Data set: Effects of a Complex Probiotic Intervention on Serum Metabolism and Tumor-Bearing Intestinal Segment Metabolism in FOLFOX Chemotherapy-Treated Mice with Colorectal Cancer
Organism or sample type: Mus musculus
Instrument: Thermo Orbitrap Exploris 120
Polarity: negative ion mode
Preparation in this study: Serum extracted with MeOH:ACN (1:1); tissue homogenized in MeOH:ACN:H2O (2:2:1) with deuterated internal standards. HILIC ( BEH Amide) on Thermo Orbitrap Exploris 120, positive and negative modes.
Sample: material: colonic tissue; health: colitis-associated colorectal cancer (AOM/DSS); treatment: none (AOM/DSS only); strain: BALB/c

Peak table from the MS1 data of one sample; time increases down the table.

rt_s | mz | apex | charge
171 | 371.050 | 8.8e4 | -
171 | 832.982 | 8.2e4 | -
172 | 209.948 | 5.6e5 | 1
172 | 417.999 | 5.5e5 | -
172 | 433.973 | 4.9e5 | -
172 | 413.014 | 3.9e5 | 1
172 | 134.049 | 3.7e5 | -
172 | 275.032 | 3.2e5 | -
172 | 302.072 | 2.8e5 | -
172 | 349.963 | 2.7e5 | -
172 | 580.970 | 1.9e5 | -
172 | 496.957 | 1.9e5 | -
172 | 368.115 | 1.8e5 | -
172 | 353.005 | 1.8e5 | -
172 | 575.986 | 1.6e5 | -
172 | 564.996 | 1.4e5 | -
172 | 480.981 | 1.4e5 | -
172 | 271.967 | 1.4e5 | -
172 | 368.980 | 1.4e5 | -
172 | 277.216 | 1.4e5 | -
172 | 721.950 | 1.3e5 | -
172 | 489.000 | 1.3e5 | -
172 | 309.279 | 1.2e5 | -
172 | 198.074 | 1.2e5 | -
172 | 323.076 | 1.1e5 | -
172 | 449.947 | 1.1e5 | -
172 | 435.970 | 1.1e5 | -
172 | 419.994 | 9.1e4 | -
172 | 473.023 | 8.7e4 | -
172 | 414.074 | 8.0e4 | -
172 | 635.995 | 7.5e4 | -
172 | 82.954 | 7.5e4 | -
172 | 356.170 | 6.7e4 | -
173 | 206.010 | 7.6e5 | -
173 | 428.990 | 4.2e5 | 1
173 | 258.082 | 3.2e5 | 1
173 | 217.082 | 3.0e5 | -
173 | 510.992 | 2.1e5 | -
173 | 274.060 | 1.5e5 | -
173 | 415.989 | 1.3e5 | -
173 | 163.999 | 1.3e5 | -
173 | 267.145 | 1.3e5 | -
173 | 444.965 | 1.2e5 | -
173 | 135.031 | 1.2e5 | -
173 | 518.951 | 1.1e5 | -
173 | 643.953 | 9.5e4 | -
173 | 591.961 | 9.2e4 | -
173 | 560.011 | 8.9e4 | -
173 | 578.959 | 7.1e4 | -
173 | 310.995 | 7.0e4 | -
173 | 502.976 | 6.9e4 | -
173 | 586.978 | 6.8e4 | -
173 | 363.997 | 5.7e5 | 1
173 | 348.021 | 5.6e5 | 1
173 | 268.993 | 3.6e5 | 1
173 | 284.970 | 3.4e5 | -
173 | 221.984 | 2.7e5 | -
173 | 424.006 | 2.3e5 | 1
173 | 379.972 | 1.9e5 | -
173 | 355.980 | 1.9e5 | -
173 | 431.965 | 1.7e5 | -
173 | 371.954 | 1.4e5 | -
173 | 495.017 | 1.2e5 | -
173 | 526.967 | 1.2e5 | -
173 | 513.967 | 1.1e5 | -
173 | 288.012 | 1.0e5 | -
173 | 226.996 | 1.0e5 | -
173 | 571.002 | 9.7e4 | -
173 | 306.096 | 9.5e4 | -
173 | 439.984 | 9.1e4 | -
173 | 592.994 | 7.9e4 | -
174 | 182.031 | 9.2e5 | 1
174 | 167.020 | 8.5e5 | 1
174 | 224.958 | 4.3e5 | -
174 | 366.972 | 2.3e5 | -
174 | 350.995 | 1.9e5 | -
174 | 408.029 | 1.6e5 | 1
174 | 461.975 | 1.6e5 | -
174 | 448.974 | 1.3e5 | -
174 | 543.976 | 9.6e4 | -
174 | 521.985 | 9.3e4 | -
174 | 287.945 | 9.2e4 | -
174 | 603.987 | 7.4e4 | -
174 | 426.981 | 7.2e4 | -
175 | 445.999 | 2.7e5 | 1
175 | 430.024 | 1.8e5 | -
175 | 506.009 | 1.3e5 | -
175 | 528.002 | 1.1e5 | -
175 | 194.905 | 1.1e5 | -
175 | 139.026 | 9.9e4 | -
175 | 464.949 | 8.3e4 | -
175 | 490.032 | 7.7e4 | -
175 | 148.970 | 7.2e4 | -
175 | 432.999 | 7.0e4 | -
175 | 303.986 | 6.8e4 | -
176 | 359.013 | 6.0e5 | 1
176 | 203.999 | 5.5e5 | 1
176 | 343.036 | 4.0e5 | 1
176 | 441.016 | 2.3e5 | 1
176 | 429.135 | 2.2e5 | -
176 | 116.928 | 2.0e5 | -
176 | 361.988 | 1.6e5 | 1
176 | 383.980 | 1.5e5 | -
176 | 236.991 | 1.5e5 | -
176 | 456.992 | 1.4e5 | -
176 | 523.018 | 1.4e5 | -
176 | 425.039 | 1.3e5 | 1
176 | 235.953 | 9.4e4 | -
176 | 465.983 | 9.1e4 | -
176 | 443.990 | 8.3e4 | -
176 | 530.976 | 7.0e4 | -
176 | 283.028 | 8.9e5 | 1
176 | 219.977 | 8.7e5 | 1
176 | 299.004 | 7.3e5 | -
176 | 381.006 | 3.7e5 | 1
176 | 365.030 | 3.2e5 | 1
176 | 174.992 | 2.7e5 | -
176 | 99.006 | 2.4e5 | -
176 | 374.991 | 2.1e5 | -
176 | 286.002 | 2.1e5 | 1
176 | 301.979 | 1.8e5 | -
176 | 463.008 | 1.7e5 | 1
176 | 206.974 | 1.4e5 | -
176 | 368.005 | 1.2e5 | -
176 | 346.010 | 1.1e5 | -
176 | 125.900 | 8.6e4 | -
176 | 447.033 | 8.3e4 | -
177 | 111.020 | 4.2e5 | -
177 | 238.050 | 3.7e5 | -
177 | 247.093 | 2.7e5 | -
177 | 222.951 | 1.8e5 | -
177 | 223.019 | 1.4e5 | -
177 | 376.085 | 9.1e4 | -
177 | 219.007 | 8.1e4 | -
177 | 151.026 | 7.2e4 | -
178 | 236.052 | 3.1e5 | -
178 | 270.083 | 2.2e5 | -
178 | 244.129 | 1.7e5 | -
178 | 443.114 | 1.6e5 | -
178 | 283.077 | 1.4e5 | -
178 | 254.062 | 1.4e5 | -
178 | 436.047 | 1.4e5 | -
178 | 128.071 | 8.8e4 | -
178 | 244.077 | 8.4e4 | -
178 | 294.178 | 7.9e4 | -
178 | 253.092 | 7.4e4 | -
178 | 496.057 | 7.2e4 | -
178 | 143.991 | 4.8e5 | -
178 | 224.067 | 1.8e5 | -
178 | 452.022 | 1.2e5 | -
178 | 173.104 | 1.2e5 | -
178 | 196.058 | 1.1e5 | -
178 | 360.106 | 1.0e5 | -
178 | 166.983 | 1.0e5 | -
178 | 133.014 | 8.8e4 | -
178 | 289.060 | 8.4e4 | -
179 | 478.982 | 2.7e5 | -
179 | 399.955 | 1.6e5 | -
179 | 360.931 | 1.3e5 | -
179 | 481.957 | 1.1e5 | -
179 | 300.999 | 9.8e4 | -
180 | 116.035 | 6.6e5 | -
180 | 376.905 | 4.5e5 | -
180 | 278.928 | 3.9e5 | -
180 | 412.956 | 3.0e5 | -
180 | 314.979 | 2.8e5 | -
180 | 165.019 | 1.0e5 | -
180 | 215.006 | 9.2e4 | -
180 | 164.937 | 7.9e4 | -
180 | 75.008 | 7.9e5 | -
180 | 212.032 | 2.7e5 | -
180 | 510.932 | 1.9e5 | -
180 | 411.884 | 1.2e5 | -
180 | 828.820 | 9.6e4 | -
181 | 786.763 | 6.0e5 | 1
181 | 708.269 | 1.1e5 | -
181 | 110.024 | 8.8e4 | -
181 | 926.798 | 6.9e4 | -
182 | 550.875 | 8.2e5 | 1
182 | 142.975 | 8.2e5 | -
182 | 604.863 | 6.0e5 | 1
182 | 171.077 | 5.5e5 | -
182 | 646.874 | 5.4e5 | -
182 | 278.087 | 5.0e5 | -
182 | 179.038 | 4.8e5 | -
182 | 119.017 | 4.7e5 | -
182 | 884.743 | 4.4e5 | 1
182 | 452.899 | 4.2e5 | -
182 | 134.047 | 4.0e5 | -
182 | 882.763 | 3.6e5 | -
182 | 886.724 | 3.5e5 | 1
182 | 689.783 | 3.4e5 | -
182 | 99.008 | 3.2e5 | -
182 | 708.761 | 3.1e5 | 2
182 | 336.970 | 3.0e5 | -
182 | 756.758 | 2.8e5 | -
182 | 757.750 | 2.8e5 | 2
182 | 806.739 | 2.8e5 | -
182 | 738.776 | 2.7e5 | -
182 | 262.092 | 2.7e5 | -
182 | 855.728 | 2.5e5 | -
182 | 434.946 | 2.5e5 | -
182 | 726.744 | 2.5e5 | 1
182 | 187.001 | 2.4e5 | -
182 | 984.704 | 2.4e5 | -
182 | 982.718 | 2.4e5 | -
182 | 856.718 | 2.3e5 | -
182 | 758.743 | 2.3e5 | 2
182 | 147.029 | 2.3e5 | -
182 | 660.765 | 2.1e5 | -
182 | 148.040 | 2.1e5 | -
182 | 657.787 | 2.1e5 | -
182 | 233.077 | 2.1e5 | -
182 | 190.035 | 2.0e5 | -
182 | 824.720 | 2.0e5 | 1
182 | 905.707 | 2.0e5 | 2
182 | 888.708 | 2.0e5 | -
182 | 986.687 | 1.9e5 | -
182 | 805.746 | 1.9e5 | -
182 | 221.154 | 1.8e5 | -
182 | 858.703 | 1.8e5 | 2
182 | 907.690 | 1.8e5 | -
182 | 956.678 | 1.7e5 | -
182 | 177.040 | 1.7e5 | -
182 | 746.827 | 1.7e5 | -
182 | 102.019 | 1.7e5 | -
182 | 904.713 | 1.6e5 | -
182 | 238.993 | 1.6e5 | -
182 | 706.775 | 1.5e5 | -
182 | 678.749 | 1.4e5 | -
182 | 379.224 | 1.4e5 | -
182 | 214.048 | 1.4e5 | -
182 | 353.208 | 1.4e5 | -
182 | 147.946 | 1.4e5 | -
182 | 924.682 | 1.4e5 | 1
182 | 454.897 | 1.4e5 | -
182 | 639.803 | 1.3e5 | -
182 | 260.077 | 1.3e5 | -
182 | 638.810 | 1.3e5 | -
182 | 159.029 | 1.2e5 | -
182 | 836.753 | 1.2e5 | -
182 | 173.056 | 1.2e5 | -
182 | 510.883 | 1.2e5 | -
182 | 377.209 | 1.2e5 | -
182 | 454.917 | 1.1e5 | -
182 | 749.760 | 1.1e5 | -
182 | 401.208 | 1.1e5 | -
182 | 86.024 | 1.1e5 | -
182 | 132.946 | 1.1e5 | -
182 | 858.208 | 1.0e5 | -
182 | 690.281 | 1.0e5 | -
182 | 677.755 | 9.7e4 | -
182 | 857.217 | 9.6e4 | -
182 | 171.006 | 9.4e4 | -
182 | 76.313 | 9.3e4 | -
182 | 97.978 | 9.0e4 | -
182 | 191.066 | 8.9e4 | -
182 | 608.909 | 8.8e4 | -
182 | 776.728 | 8.7e4 | -
182 | 908.193 | 8.4e4 | -
182 | 172.985 | 8.2e4 | -
182 | 212.957 | 8.2e4 | -
182 | 166.061 | 8.0e4 | -
182 | 160.968 | 7.7e4 | -
182 | 161.035 | 6.8e4 | -
182 | 338.928 | 6.8e4 | -
182 | 644.799 | 3.1e5 | -
182 | 707.769 | 3.1e5 | -
182 | 737.783 | 2.7e5 | -
182 | 658.782 | 2.7e5 | -
182 | 137.996 | 2.6e5 | -
182 | 807.730 | 2.5e5 | 2
182 | 709.753 | 2.4e5 | -
182 | 906.698 | 2.2e5 | -
182 | 857.713 | 2.1e5 | -
182 | 742.776 | 2.1e5 | -
182 | 736.787 | 2.0e5 | -
182 | 295.905 | 1.9e5 | -
182 | 739.768 | 1.9e5 | -
182 | 808.718 | 1.8e5 | 2
182 | 253.130 | 1.6e5 | -
182 | 1026.626 | 1.5e5 | 1
182 | 1024.644 | 1.4e5 | -
182 | 740.759 | 1.4e5 | -
182 | 609.792 | 1.3e5 | -
182 | 926.665 | 1.1e5 | -
182 | 876.685 | 1.1e5 | 1
182 | 908.682 | 1.1e5 | 1
182 | 744.774 | 1.1e5 | -
182 | 532.923 | 1.1e5 | -
182 | 641.787 | 9.9e4 | -
182 | 412.906 | 9.9e4 | -
182 | 154.061 | 9.6e4 | -
182 | 922.697 | 9.3e4 | -
182 | 1028.608 | 9.3e4 | -
182 | 640.796 | 9.2e4 | -
182 | 608.799 | 9.2e4 | -
182 | 777.717 | 8.9e4 | -
182 | 237.061 | 8.7e4 | -
182 | 975.656 | 8.1e4 | -
182 | 768.812 | 7.9e4 | -
182 | 874.707 | 7.6e4 | -
182 | 196.994 | 7.4e4 | -
182 | 959.654 | 7.2e4 | -
182 | 990.658 | 7.1e4 | -
182 | 652.851 | 7.0e4 | -
182 | 354.923 | 6.8e4 | -
183 | 155.021 | 9.9e5 | 1
183 | 659.773 | 2.5e5 | 2
183 | 690.787 | 2.5e5 | 1
183 | 646.797 | 1.7e5 | -
183 | 790.734 | 1.6e5 | 1
183 | 710.742 | 1.5e5 | 2
183 | 988.668 | 1.2e5 | -
183 | 927.658 | 1.1e5 | -
183 | 494.853 | 1.0e5 | -
183 | 789.744 | 1.0e5 | -
183 | 396.875 | 1.0e5 | -
183 | 202.938 | 1.0e5 | -
183 | 778.709 | 1.0e5 | -
183 | 679.741 | 9.8e4 | -
183 | 879.660 | 7.7e4 | -
184 | 158.970 | 7.4e5 | -
184 | 114.980 | 4.5e5 | -
184 | 728.730 | 1.8e5 | -
184 | 730.712 | 1.8e5 | -
184 | 692.762 | 1.4e5 | -
184 | 890.688 | 1.3e5 | -
184 | 610.784 | 1.3e5 | -
184 | 729.720 | 1.3e5 | -
184 | 680.736 | 1.3e5 | -
184 | 830.670 | 1.3e5 | -
184 | 711.738 | 1.2e5 | -
184 | 629.762 | 1.1e5 | -
184 | 710.252 | 9.7e4 | -
184 | 296.900 | 5.1e5 | -
184 | 546.822 | 4.8e5 | -
184 | 590.811 | 4.6e5 | -
184 | 628.767 | 3.3e5 | -
184 | 72.993 | 3.0e5 | -
184 | 592.811 | 2.4e5 | -
184 | 548.820 | 2.0e5 | -
184 | 160.949 | 1.9e5 | -
184 | 494.833 | 1.9e5 | -
184 | 828.687 | 1.5e5 | -
184 | 630.767 | 1.3e5 | -
184 | 760.730 | 1.0e5 | -
184 | 731.705 | 9.5e4 | 2
184 | 780.695 | 7.6e4 | -
184 | 761.719 | 7.5e4 | -
184 | 173.944 | 7.5e4 | -
184 | 661.261 | 7.2e4 | -
184 | 831.662 | 7.1e4 | -
184 | 779.697 | 7.1e4 | -
185 | 530.791 | 4.4e5 | -
185 | 396.856 | 1.6e5 | -
185 | 630.747 | 1.5e5 | -
185 | 116.959 | 1.2e5 | -
185 | 632.746 | 8.9e4 | -
185 | 611.778 | 8.7e4 | -
185 | 298.879 | 8.5e4 | -
185 | 140.970 | 7.4e4 | -
186 | 448.845 | 9.3e5 | 1
186 | 159.077 | 5.4e5 | -
186 | 492.834 | 5.1e5 | -
186 | 394.858 | 4.5e5 | -
186 | 296.882 | 3.0e5 | -
186 | 117.954 | 2.3e5 | -
186 | 532.790 | 1.6e5 | -
186 | 661.756 | 1.2e5 | -
186 | 396.837 | 1.2e5 | -
186 | 494.813 | 1.1e5 | -
186 | 105.019 | 6.8e4 | -
186 | 432.814 | 7.1e5 | -
186 | 189.087 | 3.5e5 | -
186 | 434.812 | 2.5e5 | -
186 | 451.820 | 1.8e5 | -
186 | 292.827 | 1.5e5 | -
186 | 102.056 | 1.1e5 | -
186 | 495.829 | 1.1e5 | -
186 | 631.743 | 1.1e5 | -
186 | 691.764 | 1.1e5 | -
186 | 592.788 | 1.1e5 | -
186 | 732.843 | 8.9e4 | -
186 | 336.817 | 7.0e4 | -
187 | 591.807 | 3.0e5 | -
187 | 161.944 | 2.5e5 | -
187 | 233.077 | 2.4e5 | -
187 | 434.793 | 1.1e5 | -
187 | 397.852 | 1.1e5 | -
187 | 390.803 | 1.1e5 | -
187 | 593.811 | 1.0e5 | -
187 | 593.785 | 7.2e4 | -
188 | 395.853 | 3.5e5 | -
188 | 493.830 | 3.1e5 | -
188 | 238.858 | 2.5e5 | -
188 | 509.862 | 1.6e5 | -
188 | 628.823 | 8.9e4 | -
188 | 770.788 | 7.8e4 | -
188 | 530.848 | 1.6e5 | -
